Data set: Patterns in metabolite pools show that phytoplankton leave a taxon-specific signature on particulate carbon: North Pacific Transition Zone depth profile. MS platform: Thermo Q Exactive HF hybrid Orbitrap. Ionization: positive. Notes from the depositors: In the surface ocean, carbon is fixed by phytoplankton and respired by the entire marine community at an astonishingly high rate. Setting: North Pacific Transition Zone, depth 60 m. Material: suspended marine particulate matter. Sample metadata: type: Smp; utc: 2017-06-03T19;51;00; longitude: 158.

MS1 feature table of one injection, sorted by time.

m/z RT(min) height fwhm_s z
206.139 8.49 5.8e4 18 -
286.906 8.49 5.1e4 29 -
228.080 8.50 1.0e5 15 -
298.806 8.50 5.3e4 25 -
287.902 8.50 4.9e4 23 -
407.843 8.50 4.2e4 11 -
410.184 8.50 3.7e4 8 -
411.839 8.50 3.7e4 16 -
300.804 8.52 5.1e4 28 -
332.186 8.52 3.9e4 14 -
317.831 8.53 4.9e4 26 -
401.752 8.55 5.7e4 30 -
717.881 8.55 5.7e4 30 -
132.013 8.55 3.9e4 13 -
715.883 8.55 3.4e4 11 -
510.789 8.56 1.4e5 20 -
438.783 8.56 1.2e5 28 -
240.882 8.56 3.5e4 28 -
301.882 8.56 3.4e4 12 -
153.139 8.56 3.3e4 7 -
508.792 8.58 2.7e5 23 -
281.909 8.58 2.6e5 34 -
314.886 8.58 1.6e5 24 -
427.023 8.58 9.6e4 34 -
436.785 8.58 8.7e4 27 -
315.833 8.58 4.2e4 26 -
410.943 8.58 3.9e4 52 -
229.122 8.58 3.9e4 26 -
801.647 8.58 3.9e4 16 -
506.794 8.59 2.8e5 24 -
341.831 8.59 2.1e5 29 -
339.833 8.59 1.7e5 31 -
228.981 8.59 1.7e5 44 -
601.748 8.59 1.6e5 24 -
609.740 8.59 1.3e5 23 -
242.880 8.59 8.2e4 31 -
299.884 8.59 6.3e4 33 -
136.022 8.59 3.9e4 27 -
599.750 8.59 3.5e4 10 -
120.081 8.59 3.2e4 12 -
226.983 8.61 1.9e5 41 -
308.892 8.61 1.7e5 25 -
184.956 8.61 1.6e5 41 -
504.795 8.61 1.4e5 22 -
122.031 8.61 6.1e4 14 -
409.841 8.61 5.9e4 23 -
155.010 8.61 4.2e4 9 -
284.295 8.61 3.7e4 51 -
297.886 8.61 3.5e4 17 -
165.058 8.63 2.7e5 16 -
397.757 8.63 2.5e5 28 1
395.759 8.63 1.6e5 29 -
343.829 8.63 9.5e4 26 -
440.781 8.63 8.7e4 27 -
244.878 8.63 4.8e4 31 -
512.787 8.63 3.4e4 15 -
302.912 8.63 3.3e4 32 -
256.165 8.63 3.2e4 5 -
702.696 8.63 3.1e4 7 -
121.089 8.64 6.2e4 12 -
282.910 8.64 5.2e4 28 -
213.937 8.64 4.6e4 17 -
94.546 8.66 1.6e5 10 -
337.835 8.66 5.8e4 33 -
159.085 8.66 3.2e4 10 -
393.761 8.67 4.6e4 18 -
142.123 8.67 4.1e4 19 -
174.095 8.67 3.9e4 14 -
215.103 8.67 3.4e4 13 -
177.055 8.67 3.3e4 32 -
243.958 8.69 1.1e5 37 -
189.123 8.69 8.4e4 16 -
204.964 8.69 4.9e4 34 -
169.008 8.69 4.0e4 13 -
102.055 8.69 3.6e4 12 -
241.960 8.70 1.0e5 42 -
244.988 8.72 3.4e4 21 -
144.085 8.73 2.3e5 16 -
357.015 8.73 8.7e4 58 -
412.941 8.73 8.6e4 53 -
171.077 8.73 6.8e4 19 -
414.939 8.73 5.4e4 47 -
202.108 8.73 3.9e4 18 -
408.175 8.73 3.5e4 24 -
108.056 8.73 3.2e4 16 -
198.087 8.75 4.4e4 14 -
200.128 8.75 4.3e4 20 -
115.087 8.75 3.5e4 22 -
229.978 8.76 2.0e5 42 -
130.050 8.76 1.1e5 14 -
202.967 8.76 5.4e4 37 -
149.071 8.76 3.7e4 27 -
115.059 8.78 5.7e4 38 -
164.093 8.78 3.3e4 10 -
186.954 8.79 1.7e5 46 -
336.181 8.79 4.2e4 24 -
288.290 8.79 3.7e4 22 -
126.055 8.79 3.5e4 22 -
184.108 8.81 2.6e5 27 -
174.113 8.81 9.8e4 21 -
206.980 8.82 3.3e4 23 -
97.065 8.82 3.1e4 10 -
94.546 8.84 1.8e5 22 -
155.137 8.84 7.2e4 12 -
192.079 8.84 3.6e4 9 -
228.134 8.85 2.5e5 16 1
251.985 8.85 3.5e4 35 -
150.091 8.85 3.4e4 5 -
185.092 8.85 3.2e4 6 -
226.180 8.85 3.1e4 12 -
162.043 8.88 3.2e4 18 -
169.061 8.90 5.3e4 17 -
167.047 8.90 5.3e4 39 -
85.051 8.90 4.0e4 17 -
283.973 8.90 3.2e4 17 -
63.058 8.91 5.4e4 32 -
144.077 8.91 4.2e4 30 -
256.166 8.91 3.5e4 18 -
442.869 8.93 9.8e4 12 -
100.051 8.93 4.2e4 27 -
194.060 8.93 4.1e4 21 -
132.965 8.93 3.8e4 6 -
285.971 8.93 3.3e4 22 -
102.075 8.93 3.2e4 9 -
324.846 8.94 9.2e4 12 -
355.017 8.94 7.6e4 61 -
322.847 8.94 6.3e4 12 -
326.844 8.94 5.6e4 13 -
219.899 8.94 4.8e4 8 -
199.121 8.94 4.6e4 14 -
142.054 8.94 4.5e4 51 -
336.326 8.94 3.5e4 50 -
166.050 8.94 3.5e4 30 -
196.144 8.94 3.4e4 40 -
204.982 8.94 3.3e4 17 -
94.546 8.96 2.0e5 11 -
103.956 8.96 1.7e5 14 -
143.048 8.96 1.4e5 57 -
444.867 8.96 1.1e5 14 -
130.967 8.96 9.5e4 12 -
283.282 8.96 6.8e4 116 -
145.979 8.96 6.6e4 15 -
165.008 8.96 6.2e4 14 -
192.888 8.96 6.0e4 9 -
100.025 8.96 6.0e4 26 -
177.113 8.96 6.0e4 128 -
125.045 8.96 4.8e4 44 -
103.051 8.96 4.4e4 18 -
221.897 8.96 4.3e4 5 -
159.076 8.96 3.8e4 23 -
269.011 8.96 3.8e4 21 -
167.118 8.96 3.5e4 5 -
156.138 8.96 3.4e4 9 -
241.004 8.96 3.2e4 11 -
82.014 8.97 1.7e5 46 -
105.954 8.97 6.6e4 20 -
115.060 8.97 5.3e4 17 -
194.887 8.97 4.4e4 11 -
147.978 8.97 4.3e4 6 -
64.016 8.99 2.3e5 102 -
225.021 8.99 7.2e4 12 -
285.030 8.99 6.8e4 21 -
143.067 8.99 6.6e4 23 -
227.513 8.99 6.0e4 6 -
358.270 8.99 5.5e4 24 -
96.058 8.99 4.8e4 34 -
183.073 8.99 4.1e4 17 -
297.160 8.99 4.0e4 12 -
405.199 8.99 4.0e4 12 -
309.041 8.99 3.8e4 19 -
124.037 8.99 3.7e4 36 -
245.150 8.99 3.6e4 50 -
135.102 8.99 3.2e4 8 -
115.095 8.99 3.2e4 14 -
124.044 9.00 2.7e5 49 -
179.054 9.00 1.1e5 36 -
313.000 9.00 8.8e4 15 -
195.088 9.00 8.5e4 33 -
207.073 9.00 7.3e4 34 -
427.104 9.00 7.1e4 11 -
168.044 9.00 6.9e4 47 -
166.083 9.00 6.9e4 11 -
154.584 9.00 6.0e4 14 -
274.151 9.00 5.6e4 15 -
312.910 9.00 5.5e4 14 -
244.118 9.00 4.4e4 119 -
428.275 9.00 4.4e4 18 -
456.884 9.00 4.4e4 11 -
336.181 9.00 4.2e4 23 -
163.033 9.00 4.2e4 11 -
93.045 9.00 3.9e4 34 -
315.158 9.00 3.8e4 12 -
283.165 9.00 3.6e4 8 -
194.093 9.00 3.5e4 14 -
216.124 9.00 3.4e4 9 -
444.271 9.02 1.2e5 23 -
199.042 9.02 8.2e4 20 -
181.108 9.02 5.2e4 35 -
224.095 9.02 4.9e4 12 -
300.192 9.02 4.6e4 11 -
